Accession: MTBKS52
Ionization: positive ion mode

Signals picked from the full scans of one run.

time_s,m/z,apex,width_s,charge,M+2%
931,167.985,1.3e1,5,-,-
932,536.517,5.4e1,6,1,-
932,586.534,3.7e1,6,-,-
932,480.449,2.1e1,3,-,-
932,648.636,4.2e1,16,-,-
932,688.662,3.0e1,7,-,-
932,674.659,3.0e1,11,-,-
932,619.608,2.4e1,5,-,-
932,492.450,2.2e1,8,-,-
933,538.526,6.0e1,6,-,-
933,568.581,4.7e1,5,-,-
933,602.559,4.5e1,7,-,-
933,453.785,3.1e1,8,-,-
933,470.469,1.7e1,5,-,-
933,671.632,1.6e1,8,-,-
933,632.619,3.7e1,4,-,-
933,520.488,3.5e1,13,-,-
933,692.684,3.0e1,5,-,-
933,676.666,2.8e1,7,-,-
933,621.603,2.5e1,6,-,-
933,506.464,2.4e1,3,-,-
933,482.463,2.3e1,4,-,-
933,523.516,1.6e1,4,-,-
933,584.508,1.3e1,6,-,-
934,632.607,5.7e1,17,-,-
934,508.275,3.3e1,5,-,-
934,226.948,1.9e1,3,-,-
934,500.515,1.4e1,11,-,-
934,581.575,3.2e1,3,-,-
934,284.914,3.0e1,8,-,-
934,245.883,2.8e1,5,-,-
934,628.576,2.6e1,8,-,-
934,508.265,2.5e1,9,-,-
934,575.533,2.3e1,8,-,-
934,301.142,1.9e1,5,-,-
934,655.579,1.3e1,3,-,-
934,113.965,1.2e1,8,-,-
935,243.887,6.1e1,22,-,-
935,508.476,3.4e1,8,-,-
935,645.615,2.2e1,6,-,-
935,559.383,1.5e1,12,-,-
935,167.989,1.4e1,9,-,-
935,660.648,4.2e1,4,1,-
935,626.565,2.7e1,7,-,-
935,532.490,2.6e1,7,1,-
935,541.562,2.5e1,7,-,-
935,558.506,2.4e1,3,-,-
936,638.652,3.4e1,4,-,-
936,678.681,3.3e1,7,-,-
936,644.617,3.3e1,5,-,-
936,142.994,3.2e1,4,-,-
936,553.541,3.2e1,8,-,-
936,619.586,2.8e1,4,-,-
936,631.589,2.5e1,8,-,-
936,672.654,2.5e1,6,-,-
936,628.566,2.5e1,8,-,-
936,677.662,2.2e1,4,-,-
936,700.672,1.9e1,8,-,-
936,730.717,1.5e1,5,-,-
936,562.534,5.8e1,25,-,-
936,548.524,3.6e1,6,-,-
936,584.490,1.4e1,4,-,-
936,215.131,1.3e1,5,-,-
936,486.504,1.3e1,5,-,-
937,646.623,4.0e1,13,-,-
937,630.594,3.9e1,11,-,-
937,651.660,2.5e1,7,-,-
937,561.506,2.0e1,4,-,-
937,696.651,1.7e1,8,-,-
937,673.631,1.4e1,10,-,-
937,621.439,1.2e1,4,-,-
937,540.538,4.4e1,6,-,-
937,496.482,3.5e1,8,-,-
937,546.499,3.3e1,6,-,-
937,525.517,2.5e1,4,-,-
937,494.469,2.4e1,7,-,-
937,547.506,2.1e1,4,-,-
937,583.585,2.0e1,5,-,-
937,705.471,2.0e1,6,-,-
937,685.624,1.9e1,5,-,-
937,657.616,1.6e1,4,-,-
938,614.568,3.4e1,7,-,-
938,413.272,3.3e1,11,-,-
938,635.635,3.0e1,7,-,-
938,675.661,2.5e1,11,-,-
938,639.658,2.4e1,9,-,-
938,686.641,2.4e1,10,-,-
938,529.248,2.2e1,8,-,-
938,715.189,2.0e1,5,-,-
938,100.957,1.6e1,4,-,-
938,478.442,1.3e1,5,-,-
938,648.651,4.7e1,7,-,-
938,596.610,4.4e1,4,-,-
938,649.637,3.1e1,7,-,-
938,659.632,2.2e1,10,-,-
938,535.505,2.1e1,13,-,-
938,527.535,1.9e1,10,-,-
938,722.669,1.9e1,4,-,-
938,514.532,1.7e1,10,-,-
938,513.519,1.6e1,5,-,-
939,338.343,5.0e1,6,-,-
939,223.992,3.1e1,6,-,-
939,613.522,2.0e1,4,-,-
939,515.352,2.0e1,15,-,-
939,494.807,1.7e1,5,-,-
939,661.442,1.3e1,4,-,-
939,560.528,3.4e1,4,-,-
939,658.617,3.2e1,14,-,-
939,625.646,2.4e1,12,-,-
939,665.673,2.3e1,7,-,-
939,569.581,2.0e1,4,-,-
939,531.257,1.7e1,5,-,-
939,170.101,1.4e1,8,-,-
940,608.611,5.2e1,16,-,-
940,524.520,5.1e1,7,-,-
940,508.490,3.6e1,4,-,-
940,182.962,3.6e1,3,-,-
940,577.541,3.3e1,9,-,-
940,633.414,2.5e1,6,-,-
940,523.501,2.4e1,4,-,-
940,794.598,1.3e1,3,-,-
940,650.649,4.7e1,6,-,-
940,581.579,3.7e1,9,-,-
940,658.631,3.5e1,7,-,-
940,799.537,3.3e1,9,-,-
940,589.551,3.0e1,11,-,-
940,273.168,2.5e1,5,-,-
940,112.088,1.7e1,10,-,-
940,621.459,1.7e1,4,-,-
940,544.483,1.5e1,3,-,-
941,605.579,3.0e1,8,-,-
941,383.273,2.7e1,7,-,-
941,508.282,1.9e1,3,-,-
941,114.015,1.6e1,7,-,-
941,587.520,1.4e1,2,-,-
941,435.289,1.2e1,4,-,-
941,141.986,5.6e1,6,-,-
941,662.649,5.2e1,7,-,-
941,526.533,4.3e1,3,-,-
941,690.682,3.9e1,13,-,-
941,512.512,3.5e1,8,-,-
941,637.641,3.3e1,13,-,-
941,614.557,3.0e1,12,-,-
941,586.529,2.8e1,4,-,-
941,591.562,2.8e1,8,-,-
941,686.652,2.7e1,6,-,-
941,633.623,2.6e1,10,-,-
941,597.618,2.3e1,6,-,-
941,506.462,2.1e1,10,-,-
941,407.326,1.9e1,3,-,-
941,315.194,1.6e1,7,-,-
942,536.514,5.7e1,9,-,-
942,593.586,3.3e1,11,-,-
942,678.680,3.2e1,4,-,-
942,656.601,3.0e1,6,-,-
942,600.544,2.7e1,5,-,-
942,484.492,2.5e1,11,-,-
942,558.497,2.3e1,6,-,-
942,661.650,2.2e1,8,-,-
942,718.715,2.1e1,5,-,-
942,453.785,2.0e1,9,-,-
942,562.539,5.2e1,8,-,-
942,338.338,4.3e1,7,-,-
942,800.543,1.9e1,5,-,-
942,720.733,1.7e1,7,-,-
942,559.503,1.6e1,8,-,-
943,617.436,3.3e1,6,-,-
943,674.662,3.2e1,6,-,-
943,549.512,2.3e1,5,-,-
943,497.487,1.8e1,5,-,-
943,129.989,1.5e1,11,-,-
943,662.657,5.1e1,23,-,-
943,571.393,4.7e1,4,-,-
943,574.530,4.5e1,25,-,-
943,672.644,3.1e1,9,-,-
943,688.673,2.8e1,11,-,-
943,586.521,2.5e1,5,-,-
943,561.500,1.9e1,5,-,-
943,100.958,1.6e1,6,-,-
943,480.438,1.6e1,3,-,-
943,661.444,1.2e1,3,-,-
944,406.326,5.8e1,6,-,-
944,510.500,4.4e1,24,1,-
944,621.612,3.9e1,15,-,-
944,567.568,3.7e1,9,-,-
944,603.561,3.5e1,10,-,-
944,702.694,2.5e1,5,-,-
944,647.618,2.3e1,4,-,-
944,601.545,1.6e1,7,-,-
944,494.476,1.5e1,3,-,-
944,630.586,4.4e1,3,-,-
944,496.489,2.7e1,4,-,-
944,680.697,2.7e1,8,-,-
944,101.007,2.4e1,4,-,-
944,142.994,2.4e1,14,-,-
944,705.684,2.3e1,2,-,-
944,530.475,1.4e1,4,-,-
945,568.583,5.8e1,6,-,-
945,579.562,4.3e1,13,-,-
945,586.535,3.2e1,6,-,-
945,810.606,3.1e1,7,-,-
945,504.456,2.2e1,7,-,-
945,677.658,2.0e1,3,-,-
945,542.572,1.8e1,4,-,-
945,471.335,1.8e1,6,-,-
945,596.603,4.9e1,12,-,-
945,541.557,2.6e1,5,-,-
945,284.914,2.4e1,7,-,-
945,528.543,2.3e1,8,-,-
945,573.524,1.9e1,8,-,-
945,715.187,1.7e1,5,-,-
945,102.128,1.7e1,8,-,-
946,588.551,4.7e1,12,-,-
946,678.692,3.1e1,9,1,-
946,506.471,3.0e1,6,-,-
946,569.455,2.0e1,5,-,-
946,500.524,1.5e1,4,-,-
946,610.621,5.0e1,20,-,-
946,553.552,3.6e1,15,-,-
946,642.592,2.8e1,9,-,-
946,704.693,2.8e1,10,-,-
946,575.530,2.8e1,7,-,-
946,788.630,2.7e1,4,-,-
946,507.466,1.4e1,4,-,-
947,608.605,6.1e1,11,-,-
947,186.981,4.2e1,3,-,-
947,560.511,4.2e1,6,1,-
947,684.639,2.6e1,7,-,-
947,700.665,2.3e1,3,-,-
947,313.269,1.9e1,5,-,-
947,733.736,1.5e1,7,-,-
947,650.648,5.0e1,7,-,-
947,524.513,4.9e1,14,-,-
947,145.957,4.2e1,14,-,-
947,243.883,3.6e1,7,-,-
947,716.709,2.8e1,3,-,-
947,523.505,2.3e1,3,-,-
947,509.478,2.3e1,6,-,-
947,226.952,2.0e1,6,-,-
948,498.506,2.7e1,4,-,-
948,482.468,2.3e1,5,-,-
948,626.658,2.2e1,4,-,-
948,698.652,2.0e1,5,-,-
948,383.277,1.9e1,3,-,-
948,500.514,1.9e1,13,-,-
948,559.492,1.4e1,3,-,-
948,577.539,3.9e1,12,-,-
948,567.558,3.5e1,3,-,-
948,804.556,3.1e1,5,-,-
948,645.601,2.8e1,4,-,-
948,597.606,2.6e1,8,-,-
948,587.525,2.2e1,5,-,-
948,273.169,2.2e1,7,-,-
948,626.548,1.8e1,4,-,-
948,101.010,1.5e1,5,-,-
949,670.620,2.6e1,5,-,-
949,661.658,2.4e1,4,-,-
949,810.601,2.4e1,2,-,-
949,537.521,2.2e1,6,-,-
949,744.725,1.8e1,5,-,-
949,533.490,1.7e1,5,-,-
949,157.083,1.2e1,8,-,-
949,589.551,3.0e1,3,-,-
949,573.398,2.6e1,4,-,-
949,673.639,1.8e1,7,-,-
949,484.482,1.7e1,9,-,-
949,600.399,1.3e1,4,-,-
949,486.500,1.3e1,7,-,-
949,754.704,1.2e1,4,-,-
950,338.342,3.4e1,8,-,-
950,635.629,3.3e1,9,-,-
950,633.612,3.2e1,9,-,-
950,551.538,3.0e1,5,-,-
950,647.633,2.9e1,4,-,-
950,597.619,2.6e1,4,-,-
950,706.714,2.6e1,5,-,-
950,556.575,2.3e1,4,-,-
950,535.507,2.2e1,5,-,-
950,1167.648,1.7e1,4,-,-
950,521.496,1.4e1,3,-,-
950,478.438,1.3e1,4,-,-
950,540.547,5.8e1,48,-,-
950,602.567,5.0e1,12,-,-
950,631.595,3.4e1,5,-,-
950,507.262,2.9e1,3,-,-
950,688.671,2.9e1,4,-,-
950,635.621,2.7e1,6,-,-
950,498.499,2.7e1,6,-,-
950,471.315,2.3e1,5,-,-
950,667.676,2.2e1,5,-,-
950,528.542,2.1e1,4,-,-
951,662.656,4.6e1,4,-,-
951,529.374,4.1e1,5,-,-
951,141.987,4.0e1,3,-,-
951,652.665,3.9e1,14,-,-
951,520.485,3.4e1,15,-,-
951,628.576,3.0e1,7,-,-
951,577.556,2.8e1,6,-,-
951,611.617,2.8e1,5,-,-
951,627.561,2.5e1,5,-,-
951,612.657,2.5e1,7,-,-
951,572.511,2.4e1,3,-,-
951,525.501,1.7e1,4,-,-
951,455.275,1.4e1,3,-,-
951,581.571,3.8e1,7,-,-
951,546.501,3.6e1,6,-,-
951,406.334,3.2e1,7,-,-
951,657.599,2.2e1,4,-,-
951,470.470,2.1e1,9,-,-
951,691.451,1.3e1,5,-,-
951,486.490,1.2e1,6,-,-
952,536.519,5.6e1,18,-,-
952,508.480,4.4e1,13,-,-
952,783.565,4.2e1,5,-,-
952,607.588,3.9e1,8,-,-
952,595.603,3.6e1,6,-,-
952,579.567,3.5e1,6,-,-
952,621.618,3.4e1,4,-,-
952,670.623,3.0e1,10,-,-
952,506.463,2.2e1,3,-,-
952,715.176,1.7e1,3,-,-
952,513.523,1.6e1,6,-,-
952,510.490,4.9e1,6,-,-
952,664.670,4.0e1,7,-,-
952,672.643,3.7e1,5,-,-
952,614.560,3.5e1,9,-,-
952,146.983,3.0e1,24,-,-
952,427.289,2.8e1,6,-,-
952,712.669,2.6e1,10,-,-
952,684.621,2.1e1,5,-,-
953,558.503,2.8e1,13,-,-
953,186.984,2.6e1,3,-,-
953,621.426,2.0e1,7,-,-
953,590.563,6.1e1,6,-,-
953,661.651,2.5e1,4,-,-
953,694.712,2.0e1,5,-,-
953,684.641,2.0e1,3,-,-
953,102.131,1.8e1,4,-,-
953,547.496,1.6e1,5,-,-
954,711.471,5.9e1,4,-,-
954,648.629,5.3e1,3,-,-
954,692.692,3.9e1,13,-,-
954,652.670,3.9e1,3,-,-
954,586.536,3.1e1,5,-,-
954,442.322,2.3e1,4,-,-
954,679.699,2.3e1,4,-,-
954,487.363,1.7e1,9,-,-
954,638.647,5.0e1,12,-,-
954,581.585,4.5e1,8,-,-
954,712.461,3.5e1,4,-,-
954,629.574,2.9e1,4,-,-
954,569.582,2.9e1,5,-,-
954,804.548,2.8e1,7,-,-
954,700.667,2.7e1,6,-,-
954,229.141,2.5e1,4,-,-
954,509.482,2.5e1,6,-,-
954,665.683,2.3e1,10,-,-
954,464.395,2.3e1,3,-,-
954,165.992,1.6e1,12,-,-
955,632.607,5.9e1,20,-,-
955,524.513,4.9e1,5,-,-
955,565.555,4.3e1,5,-,-
955,510.498,3.7e1,7,-,-
955,560.521,3.6e1,18,-,-
955,656.612,3.4e1,10,-,-
955,457.303,1.7e1,4,-,-
955,681.706,1.7e1,5,-,-
955,301.151,1.6e1,6,-,-
955,136.026,1.4e1,3,-,-
955,576.543,5.9e1,16,-,-
955,678.684,4.6e1,5,-,-
955,563.537,2.9e1,11,-,-
955,601.551,2.1e1,6,-,-
955,482.466,2.0e1,5,-,-
955,584.500,2.0e1,5,-,-
955,504.450,1.3e1,8,-,-
956,616.573,4.1e1,3,-,-
956,621.609,4.1e1,3,-,-
956,628.579,3.4e1,18,-,-
956,598.613,3.1e1,7,-,-
956,663.660,2.9e1,15,-,-
956,427.298,2.8e1,4,-,-
956,549.521,2.7e1,11,-,-
956,226.953,2.2e1,4,-,-
956,659.622,2.0e1,4,-,-
956,927.228,1.8e1,5,-,-
956,727.668,1.5e1,5,-,-
956,660.639,4.8e1,8,-,-
956,586.524,3.3e1,4,-,-
956,704.700,3.1e1,7,-,-
956,555.563,2.9e1,4,-,-
956,561.512,2.6e1,7,-,-
956,584.608,2.4e1,6,-,-
956,217.104,1.5e1,5,-,-
957,630.595,4.7e1,14,-,-
957,688.664,3.9e1,7,-,-
957,243.886,3.7e1,7,-,-
957,603.562,2.7e1,3,-,-
957,732.726,2.2e1,7,-,-
957,129.988,2.0e1,8,-,-
